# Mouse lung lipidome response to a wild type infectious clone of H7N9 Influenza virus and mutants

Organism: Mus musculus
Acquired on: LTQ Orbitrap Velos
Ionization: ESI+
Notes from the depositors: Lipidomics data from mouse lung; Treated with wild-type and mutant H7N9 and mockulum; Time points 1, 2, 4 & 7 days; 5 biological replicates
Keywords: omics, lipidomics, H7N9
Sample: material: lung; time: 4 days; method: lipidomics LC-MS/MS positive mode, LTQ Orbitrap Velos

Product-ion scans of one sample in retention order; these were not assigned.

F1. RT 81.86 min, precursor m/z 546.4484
289.243 [2]
446.702 [8]
447.310 [100]
488.138 [2]
511.419 [3]
527.784 [5]
528.481 [13]
529.364 [24]

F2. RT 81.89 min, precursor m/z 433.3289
85.105 [33]
99.053 [16]
127.055 [54]
141.048 [67]
148.948 [19]
210.973 [6]
275.036 [100]
288.075 [8]
289.073 [92]
293.099 [26]
307.152 [28]
318.903 [8]
320.861 [51]
321.824 [4]
322.856 [40]
373.150 [6]
415.284 [23]
416.417 [8]

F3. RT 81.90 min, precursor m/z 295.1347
123.060 [8]
137.131 [6]
149.083 [7]
151.127 [4]
177.145 [4]
179.057 [5]
207.047 [7]
211.199 [4]
221.110 [6]
235.101 [15]
237.004 [100]
249.227 [8]
251.233 [4]
253.119 [7]
259.164 [13]
267.250 [8]
277.152 [91]
278.083 [10]

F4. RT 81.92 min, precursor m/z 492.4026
433.307 [5]
447.425 [12]
448.384 [100]
449.388 [2]
475.389 [18]

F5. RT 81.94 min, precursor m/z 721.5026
126.051 [2]
143.814 [2]
184.072 [100]
185.076 [13]
193.081 [3]
255.119 [2]
264.284 [2]
272.875 [2]
350.153 [2]
469.966 [2]
484.260 [2]
617.490 [2]

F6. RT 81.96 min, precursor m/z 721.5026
184.066 [100]
469.418 [13]
517.418 [15]
575.396 [28]
591.526 [24]
605.617 [14]
607.629 [21]
623.591 [27]
633.404 [20]
659.675 [19]
661.647 [62]
663.644 [34]
675.647 [22]
677.612 [17]
685.600 [15]
702.849 [14]
703.685 [88]
704.799 [29]

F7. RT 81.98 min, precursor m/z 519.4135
151.175 [7]
255.155 [8]
311.338 [6]
325.243 [6]
327.258 [8]
329.262 [7]
387.316 [10]
420.259 [9]
431.441 [8]
445.392 [14]
459.390 [32]
460.271 [6]
461.423 [18]
475.451 [7]
483.428 [16]
501.486 [100]
502.475 [20]
503.311 [11]

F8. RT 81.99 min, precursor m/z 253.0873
100.112 [8]
108.926 [72]
109.101 [5]
116.968 [9]
121.101 [3]
123.080 [4]
126.937 [13]
132.962 [22]
149.132 [4]
150.973 [5]
168.983 [100]
179.067 [3]
195.035 [8]
195.100 [4]
211.030 [18]
211.152 [3]
217.158 [4]
235.166 [4]

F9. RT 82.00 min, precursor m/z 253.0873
123.055 [3]
151.085 [4]
165.167 [3]
168.947 [10]
177.145 [3]
179.129 [3]
191.174 [2]
193.002 [21]
195.061 [27]
197.148 [7]
207.183 [9]
209.204 [4]
210.186 [3]
211.039 [100]
217.154 [9]
225.161 [3]
235.122 [63]
236.269 [5]

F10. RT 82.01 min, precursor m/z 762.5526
100.112 [67]
124.999 [2]
184.072 [100]
185.076 [3]
495.263 [5]
551.325 [10]
607.388 [7]

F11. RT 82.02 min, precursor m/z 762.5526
184.033 [32]
577.597 [6]
607.501 [11]
663.501 [100]
702.587 [3]
744.520 [9]
745.652 [3]

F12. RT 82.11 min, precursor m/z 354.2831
103.060 [100]
175.022 [71]
336.344 [8]
337.199 [31]

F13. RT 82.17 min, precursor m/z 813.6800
183.985 [100]
627.568 [4]
628.665 [27]
673.602 [5]
683.548 [2]
728.489 [3]
753.577 [5]
754.630 [5]
755.821 [4]
794.938 [6]
795.742 [36]
796.815 [2]

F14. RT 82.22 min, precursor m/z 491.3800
347.291 [6]
391.467 [7]
392.342 [6]
403.295 [13]
417.275 [9]
429.349 [7]
431.257 [28]
433.321 [23]
435.319 [15]
445.374 [9]
446.310 [6]
449.362 [6]
450.054 [10]
455.198 [10]
456.248 [6]
473.384 [100]
474.321 [18]
483.070 [8]

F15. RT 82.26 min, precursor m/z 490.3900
169.115 [6]
360.289 [6]
390.660 [6]
391.291 [66]
405.249 [8]
416.397 [6]
427.183 [7]
430.328 [28]
432.399 [18]
433.504 [11]
444.393 [9]
445.359 [30]
450.063 [10]
454.122 [15]
455.229 [16]
471.555 [18]
472.401 [100]
473.305 [55]

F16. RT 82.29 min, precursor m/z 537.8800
123.129 [3]
281.106 [20]
282.051 [16]
283.048 [15]
417.241 [3]
419.802 [19]
449.299 [3]
463.297 [3]
478.909 [35]
480.080 [3]
481.247 [4]
491.415 [3]
501.547 [3]
503.512 [4]
504.135 [24]
505.140 [41]
520.031 [100]
521.143 [96]

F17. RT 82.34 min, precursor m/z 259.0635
145.115 [8]
156.958 [20]
161.057 [6]
173.136 [6]
175.126 [12]
177.225 [5]
185.083 [6]
199.086 [30]
200.109 [5]
201.081 [8]
202.982 [10]
213.074 [10]
214.133 [6]
217.034 [41]
227.172 [7]
231.258 [10]
241.122 [100]
242.081 [43]

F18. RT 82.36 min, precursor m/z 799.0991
184.007 [22]
605.168 [9]
613.619 [8]
657.723 [20]
669.567 [14]
710.669 [7]
711.740 [15]
738.490 [21]
739.590 [100]
740.625 [45]
741.547 [12]
753.586 [8]
755.489 [22]
756.571 [8]
763.780 [8]
765.495 [11]
780.675 [53]
781.703 [62]

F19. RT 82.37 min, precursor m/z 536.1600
100.112 [5]
149.044 [47]
167.054 [10]
221.083 [11]
223.062 [9]
239.094 [5]
281.050 [78]
299.060 [100]
320.918 [5]
326.965 [4]
341.016 [9]
344.975 [14]
359.027 [15]
415.035 [61]
417.855 [16]
451.860 [4]
476.868 [31]
503.104 [9]

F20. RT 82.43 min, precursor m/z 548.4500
305.161 [13]
306.247 [13]
417.501 [10]
418.338 [12]
448.467 [14]
449.372 [37]
460.426 [8]
474.429 [7]
475.545 [11]
488.434 [22]
489.294 [14]
490.301 [22]
491.320 [10]
493.370 [7]
513.495 [11]
530.528 [100]
531.462 [49]
540.009 [10]

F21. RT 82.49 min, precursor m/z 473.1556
100.111 [5]
103.075 [14]
109.101 [3]
116.967 [18]
123.041 [4]
139.068 [2]
181.083 [4]
195.035 [100]
209.077 [8]
211.094 [3]
237.081 [39]
255.120 [5]
267.118 [7]
296.939 [6]
325.157 [4]
341.154 [8]
361.152 [10]
417.216 [15]

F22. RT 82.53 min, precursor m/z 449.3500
95.085 [7]
100.111 [7]
105.031 [5]
109.100 [10]
123.041 [6]
123.116 [12]
149.022 [15]
150.026 [9]
214.230 [5]
260.958 [5]
276.729 [4]
366.880 [5]
368.393 [5]
389.229 [8]
431.323 [7]
431.340 [7]
431.392 [5]
449.356 [100]

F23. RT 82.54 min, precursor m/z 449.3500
85.095 [28]
99.086 [23]
100.129 [12]
141.090 [75]
142.074 [55]
143.075 [16]
289.252 [43]
290.196 [97]
291.132 [100]
308.148 [25]
309.151 [41]
361.216 [9]
389.255 [29]
391.342 [11]
413.453 [14]
431.387 [91]
432.337 [10]
433.225 [9]

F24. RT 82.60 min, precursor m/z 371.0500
128.991 [17]
146.967 [16]
194.997 [23]
237.136 [4]
241.093 [19]
255.173 [5]
259.143 [61]
268.266 [5]
283.143 [4]
295.057 [11]
309.304 [4]
310.980 [16]
328.360 [4]
328.989 [100]
352.258 [11]
353.175 [39]
354.217 [5]
355.071 [59]

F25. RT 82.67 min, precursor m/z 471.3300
209.050 [12]
237.091 [15]
270.214 [14]
271.176 [29]
281.080 [17]
283.167 [11]
330.100 [15]
331.251 [20]
339.233 [18]
341.180 [15]
383.182 [21]
397.229 [23]
411.128 [38]
413.260 [22]
425.331 [12]
429.172 [13]
453.256 [100]
454.288 [48]

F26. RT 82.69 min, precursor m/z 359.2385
123.014 [11]
137.041 [16]
155.183 [11]
185.122 [12]
197.084 [20]
211.166 [15]
213.129 [13]
247.192 [19]
271.084 [31]
285.149 [19]
299.146 [40]
311.274 [12]
313.267 [17]
314.350 [15]
323.212 [10]
324.245 [11]
341.295 [100]
342.284 [33]

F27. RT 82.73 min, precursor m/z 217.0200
99.127 [6]
115.134 [8]
120.954 [10]
135.121 [7]
147.011 [12]
155.079 [50]
157.012 [91]
158.005 [29]
158.964 [5]
161.155 [5]
171.053 [16]
173.104 [89]
175.123 [23]
175.999 [24]
183.086 [5]
185.238 [14]
199.110 [100]
200.121 [20]

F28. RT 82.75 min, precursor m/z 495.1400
259.064 [100]
383.139 [8]
439.201 [26]

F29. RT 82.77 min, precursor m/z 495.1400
259.072 [100]
435.416 [5]
439.259 [32]
450.499 [2]
459.466 [2]
476.476 [5]
477.389 [8]

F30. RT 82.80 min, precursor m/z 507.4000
253.090 [4]
281.213 [4]
339.243 [3]
375.276 [4]
391.312 [3]
393.445 [4]
407.231 [3]
419.355 [9]
431.237 [4]
433.267 [3]
447.349 [26]
448.481 [12]
449.768 [32]
461.406 [14]
462.387 [72]
471.375 [12]
489.401 [100]
490.417 [14]

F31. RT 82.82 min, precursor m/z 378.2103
99.065 [9]
109.048 [11]
111.132 [11]
113.075 [7]
123.083 [13]
141.075 [8]
315.008 [13]
318.269 [22]
319.191 [14]
320.170 [9]
333.319 [13]
334.307 [10]
335.300 [7]
342.674 [13]
343.298 [16]
359.304 [14]
360.304 [100]
361.247 [59]

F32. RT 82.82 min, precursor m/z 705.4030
100.112 [5]
104.974 [4]
115.982 [4]
150.011 [4]
174.159 [4]
181.082 [6]
184.072 [94]
185.077 [8]
253.136 [4]
259.063 [100]
306.700 [4]
387.224 [4]
453.221 [10]
469.324 [31]
579.356 [19]
587.218 [4]
606.194 [5]
637.922 [5]

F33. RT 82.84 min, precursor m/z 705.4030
184.005 [10]
258.981 [57]
443.324 [3]
469.353 [100]
469.976 [5]
477.446 [3]
559.522 [3]
573.514 [3]
575.427 [8]
579.377 [16]
605.571 [2]
617.571 [5]
631.619 [4]
645.516 [10]
647.435 [4]
669.520 [3]
687.481 [32]
688.450 [3]

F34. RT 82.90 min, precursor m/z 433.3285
85.112 [30]
127.064 [55]
141.066 [66]
148.981 [18]
208.957 [4]
210.910 [7]
275.069 [100]
289.082 [95]
293.137 [29]
307.139 [23]
319.007 [7]
320.880 [52]
322.893 [39]
345.271 [5]
373.170 [5]
375.360 [5]
415.315 [19]
416.267 [7]

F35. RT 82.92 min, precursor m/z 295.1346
123.079 [9]
137.110 [5]
149.098 [8]
151.026 [3]
179.150 [6]
181.077 [4]
207.073 [5]
221.173 [7]
235.102 [18]
237.000 [100]
239.113 [3]
249.182 [8]
253.124 [7]
259.086 [17]
263.270 [4]
267.082 [4]
277.127 [96]
278.142 [8]

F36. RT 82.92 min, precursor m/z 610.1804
100.112 [3]
149.044 [16]
167.054 [4]
221.083 [28]
239.093 [12]
266.998 [4]
281.050 [14]
283.262 [10]
285.008 [29]
299.060 [18]
344.975 [5]
355.068 [100]
400.982 [11]
415.035 [11]
418.993 [6]

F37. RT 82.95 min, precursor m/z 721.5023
100.112 [3]
120.145 [2]
123.041 [3]
184.072 [100]
185.076 [15]
231.819 [2]
442.239 [2]
449.729 [2]
460.363 [2]
605.367 [2]
658.523 [2]

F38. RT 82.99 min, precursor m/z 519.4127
237.097 [6]
255.210 [7]
313.145 [8]
387.237 [8]
389.267 [8]
420.295 [7]
431.384 [10]
445.243 [13]
459.246 [23]
461.278 [15]
473.463 [6]
475.471 [8]
477.118 [7]
483.362 [10]
500.449 [9]
501.447 [100]
502.381 [18]
503.246 [8]

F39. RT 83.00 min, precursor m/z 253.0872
100.112 [6]
108.926 [72]
109.101 [4]
116.968 [9]
123.080 [3]
123.116 [3]
126.937 [12]
132.962 [24]
149.132 [3]
150.973 [6]
168.983 [100]
179.067 [3]
195.035 [9]
195.100 [4]
211.030 [20]
211.153 [3]
217.158 [4]
235.165 [4]

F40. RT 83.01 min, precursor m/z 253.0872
109.143 [2]
123.110 [4]
137.088 [3]
151.031 [3]
165.105 [3]
169.029 [9]
179.046 [4]
193.069 [18]
195.047 [22]
197.116 [4]
207.203 [5]
210.943 [100]
217.211 [9]
225.156 [4]
235.119 [58]
236.044 [4]

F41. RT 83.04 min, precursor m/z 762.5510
183.979 [33]
577.515 [5]
607.435 [10]
663.469 [100]
664.371 [2]
702.677 [2]
744.771 [6]
745.765 [2]

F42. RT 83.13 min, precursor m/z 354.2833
103.060 [100]
175.017 [70]
336.335 [8]
337.182 [32]

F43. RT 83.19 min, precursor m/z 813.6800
183.998 [100]
627.509 [2]
628.527 [24]
673.521 [5]
726.631 [2]
728.501 [4]
753.801 [8]
754.797 [5]
755.794 [3]
756.682 [2]
794.854 [3]
795.702 [31]
796.644 [3]

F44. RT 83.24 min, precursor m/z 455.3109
193.120 [10]
209.015 [17]
267.169 [18]
281.202 [10]
283.227 [11]
295.199 [14]
297.196 [12]
315.112 [22]
323.220 [10]
325.183 [31]
329.251 [26]
341.319 [10]
381.154 [24]
395.273 [51]
397.323 [20]
437.232 [100]
438.335 [44]
446.965 [13]

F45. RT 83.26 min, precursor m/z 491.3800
333.239 [5]
375.300 [4]
389.330 [4]
391.335 [11]
392.297 [9]
403.244 [16]
417.243 [7]
431.298 [28]
433.386 [10]
435.298 [14]
445.392 [6]
447.371 [4]
448.472 [4]
449.951 [17]
455.173 [16]
473.392 [100]
474.447 [19]
483.084 [6]

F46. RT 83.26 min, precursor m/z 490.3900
100.112 [100]
109.100 [4]
119.160 [3]
125.060 [3]
142.813 [3]
153.883 [4]
195.034 [9]
202.045 [3]
230.101 [4]
251.174 [4]
251.816 [3]

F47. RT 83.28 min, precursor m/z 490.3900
123.036 [7]
391.343 [67]
402.198 [9]
416.303 [8]
427.242 [9]
430.088 [25]
431.231 [8]
432.378 [25]
434.902 [15]
445.418 [43]
446.274 [10]
448.308 [9]
449.692 [13]
454.333 [13]
455.165 [23]
471.375 [7]
472.382 [100]
473.289 [67]

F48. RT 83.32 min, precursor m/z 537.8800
281.046 [18]
281.998 [10]
283.093 [11]
299.275 [2]
363.239 [2]
407.252 [2]
419.738 [11]
478.900 [23]
481.363 [2]
501.450 [2]
503.076 [3]
504.158 [21]
505.145 [38]
520.250 [49]
521.147 [100]

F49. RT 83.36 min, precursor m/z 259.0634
117.116 [5]
147.081 [5]
157.042 [38]
161.025 [5]
167.154 [5]
175.097 [6]
181.165 [6]
185.118 [14]
186.966 [6]
191.205 [5]
199.145 [28]
201.171 [21]
213.209 [11]
217.077 [86]
223.097 [12]
227.198 [7]
241.100 [100]
242.095 [39]

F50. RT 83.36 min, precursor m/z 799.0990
100.112 [15]
106.887 [7]
123.040 [6]
146.981 [21]
147.054 [6]
167.922 [6]
184.072 [100]
185.076 [8]
255.119 [7]
314.922 [19]
360.826 [6]
427.062 [13]
429.064 [48]
593.571 [8]
657.487 [7]
706.918 [7]
739.560 [16]
775.835 [6]

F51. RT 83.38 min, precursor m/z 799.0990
183.947 [20]
411.039 [12]
429.155 [16]
543.492 [11]
605.234 [13]
657.653 [31]
710.765 [14]
737.784 [22]
738.747 [17]
739.655 [100]
740.619 [42]
741.733 [11]
754.802 [9]
755.636 [14]
756.589 [19]
763.609 [14]
780.688 [48]
781.676 [96]

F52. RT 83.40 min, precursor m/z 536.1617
100.112 [5]
149.044 [61]
167.055 [12]
221.083 [14]
223.062 [10]
225.042 [5]
239.094 [5]
281.050 [82]
299.060 [100]
320.918 [8]
326.965 [8]
341.017 [10]
344.975 [26]
358.843 [7]
359.027 [15]
415.035 [42]
417.855 [27]
476.868 [21]

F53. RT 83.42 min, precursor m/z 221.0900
90.952 [2]
102.952 [3]
104.968 [9]
116.968 [6]
118.983 [78]
132.999 [5]
136.994 [2]
160.926 [3]
161.030 [49]
179.040 [17]
221.087 [100]

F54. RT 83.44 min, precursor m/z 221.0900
109.106 [8]
118.937 [4]
121.094 [6]
125.159 [4]
137.105 [7]
147.128 [6]
151.141 [4]
161.017 [41]
161.983 [4]
163.122 [35]
165.124 [10]
175.142 [17]
177.164 [12]
179.130 [14]
193.120 [14]
202.257 [5]
203.105 [100]
204.090 [10]

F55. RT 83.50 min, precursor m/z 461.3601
100.112 [6]
101.116 [4]
118.908 [3]
137.056 [3]
149.022 [100]
181.082 [6]
183.060 [3]
190.874 [3]
195.099 [5]
224.059 [3]
255.119 [17]
269.134 [4]
273.712 [3]
308.945 [3]
313.162 [4]
329.156 [4]
387.168 [7]
461.358 [18]

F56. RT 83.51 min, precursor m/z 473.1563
100.112 [3]
103.075 [12]
116.967 [19]
123.041 [6]
123.081 [2]
137.056 [3]
181.083 [3]
195.035 [100]
195.098 [4]
209.076 [6]
237.082 [37]
255.118 [6]
267.118 [7]
296.941 [5]
325.162 [6]
341.156 [6]
361.155 [11]
417.215 [12]

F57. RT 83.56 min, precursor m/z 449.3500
86.114 [11]
99.078 [19]
100.119 [11]
141.092 [81]
142.081 [55]
143.119 [24]
289.097 [36]
290.120 [94]
291.128 [100]
307.191 [6]
308.129 [22]
309.153 [37]
375.162 [8]
389.240 [28]
391.324 [14]
431.340 [97]
432.231 [14]
433.089 [11]

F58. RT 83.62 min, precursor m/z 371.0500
129.026 [20]
146.977 [17]
194.981 [26]
203.125 [5]
241.115 [18]
255.152 [5]
259.097 [54]
268.203 [13]
269.127 [5]
283.110 [5]
294.970 [11]
311.067 [14]
328.935 [100]
335.276 [5]
352.294 [11]
353.128 [39]
354.156 [9]
355.049 [67]

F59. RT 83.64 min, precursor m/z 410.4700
123.140 [5]
216.974 [100]
222.232 [5]
223.171 [6]
279.200 [8]
311.218 [8]
350.344 [19]
351.219 [11]
352.272 [9]
353.235 [5]
364.334 [5]
365.294 [9]
368.248 [6]
369.121 [7]
374.320 [12]
375.423 [12]
392.295 [81]
393.282 [52]

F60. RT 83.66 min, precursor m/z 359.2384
123.082 [8]
163.921 [8]
197.094 [13]
237.077 [9]
247.218 [9]
255.082 [8]
271.166 [16]
285.115 [8]
289.153 [7]
299.107 [21]
301.198 [10]
303.263 [9]
313.222 [14]
314.237 [9]
317.144 [15]
323.249 [15]
341.260 [100]
342.208 [31]

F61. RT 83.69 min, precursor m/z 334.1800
95.085 [41]
97.065 [100]
99.043 [54]
101.059 [56]
115.075 [61]
121.105 [41]
123.080 [63]
131.070 [60]
164.108 [46]
232.134 [51]
274.178 [63]
316.189 [86]
316.225 [99]
317.155 [37]

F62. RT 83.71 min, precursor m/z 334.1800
97.064 [32]
99.074 [21]
101.016 [35]
109.133 [14]
111.068 [13]
113.002 [26]
115.047 [22]
123.052 [13]
149.028 [14]
155.167 [11]
167.155 [19]
169.118 [19]
171.078 [24]
274.244 [22]
276.230 [14]
299.176 [17]
316.251 [79]
317.189 [100]

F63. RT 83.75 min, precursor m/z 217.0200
111.033 [9]
121.134 [6]
123.118 [5]
143.130 [9]
147.084 [5]
155.125 [38]
156.033 [6]
157.052 [64]
158.080 [21]
159.129 [10]
161.153 [12]
173.057 [47]
175.173 [13]
176.019 [27]
185.122 [6]
189.244 [11]
199.046 [100]
200.162 [24]

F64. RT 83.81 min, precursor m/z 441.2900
221.208 [13]
237.233 [12]
253.184 [12]
269.299 [14]
283.223 [30]
287.296 [11]
309.298 [17]
311.136 [19]
315.298 [14]
353.290 [27]
367.222 [18]
381.219 [44]
382.273 [17]
383.332 [26]
395.439 [16]
405.396 [20]
423.287 [100]
424.392 [32]

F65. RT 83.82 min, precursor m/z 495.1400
217.017 [2]
259.063 [100]
327.076 [7]
383.138 [22]
439.201 [34]

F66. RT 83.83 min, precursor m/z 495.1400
258.995 [100]
435.358 [3]
439.164 [29]
476.412 [5]
477.358 [8]

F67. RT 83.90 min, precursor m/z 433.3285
85.106 [35]
99.092 [13]
127.072 [66]
141.075 [69]
148.949 [22]
208.978 [5]
210.922 [6]
275.112 [100]
289.086 [99]
293.136 [25]
307.153 [24]
318.952 [8]
320.928 [59]
322.887 [38]
345.240 [5]
373.138 [5]
415.329 [23]
416.245 [8]

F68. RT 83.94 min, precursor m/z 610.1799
100.112 [4]
149.044 [16]
167.055 [4]
221.083 [27]
225.042 [2]
239.094 [12]
266.998 [4]
281.050 [13]
283.262 [11]
285.008 [29]
299.060 [18]
344.975 [4]
355.068 [100]
400.983 [11]
415.034 [8]
418.994 [6]
489.051 [2]

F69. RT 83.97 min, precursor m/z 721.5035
100.111 [4]
174.186 [2]
181.083 [3]
184.072 [100]
185.075 [13]
187.979 [2]
238.239 [2]
444.415 [2]
612.542 [2]
664.964 [2]
686.819 [2]

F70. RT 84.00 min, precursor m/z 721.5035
183.976 [44]
517.387 [11]
533.415 [15]
549.539 [10]
559.501 [10]
589.549 [11]
591.328 [17]
595.485 [12]
597.632 [22]
633.396 [16]
647.509 [18]
661.428 [69]
663.474 [20]
665.646 [10]
685.693 [11]
691.540 [10]
703.510 [100]
704.591 [20]

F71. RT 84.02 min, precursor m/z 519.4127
255.165 [9]
313.203 [15]
387.303 [9]
403.303 [8]
420.316 [10]
431.420 [12]
445.367 [17]
457.561 [7]
459.335 [30]
460.480 [8]
461.287 [27]
474.459 [10]
483.533 [12]
487.289 [8]
500.515 [15]
501.460 [100]
502.386 [26]
503.219 [12]

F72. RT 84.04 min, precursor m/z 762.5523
184.011 [36]
184.973 [3]
577.539 [6]
607.485 [10]
621.618 [2]
663.485 [100]
702.596 [2]
744.247 [5]
744.896 [5]
745.751 [3]

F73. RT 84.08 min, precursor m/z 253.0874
123.081 [2]
151.098 [2]
153.084 [2]
165.166 [3]
168.933 [8]
175.120 [3]
179.099 [5]
193.028 [17]
195.032 [22]
196.121 [2]
197.074 [5]
207.129 [6]
210.254 [4]
210.986 [100]
217.171 [13]
225.166 [3]
235.133 [56]
236.142 [4]

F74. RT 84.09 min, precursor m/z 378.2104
98.017 [39]
109.100 [65]
111.116 [42]
113.059 [69]
115.074 [48]
119.912 [46]
123.080 [75]
123.090 [45]
123.116 [69]
141.089 [41]
158.858 [44]
164.107 [63]
182.211 [38]
245.801 [36]
277.970 [48]
360.210 [63]
360.254 [100]
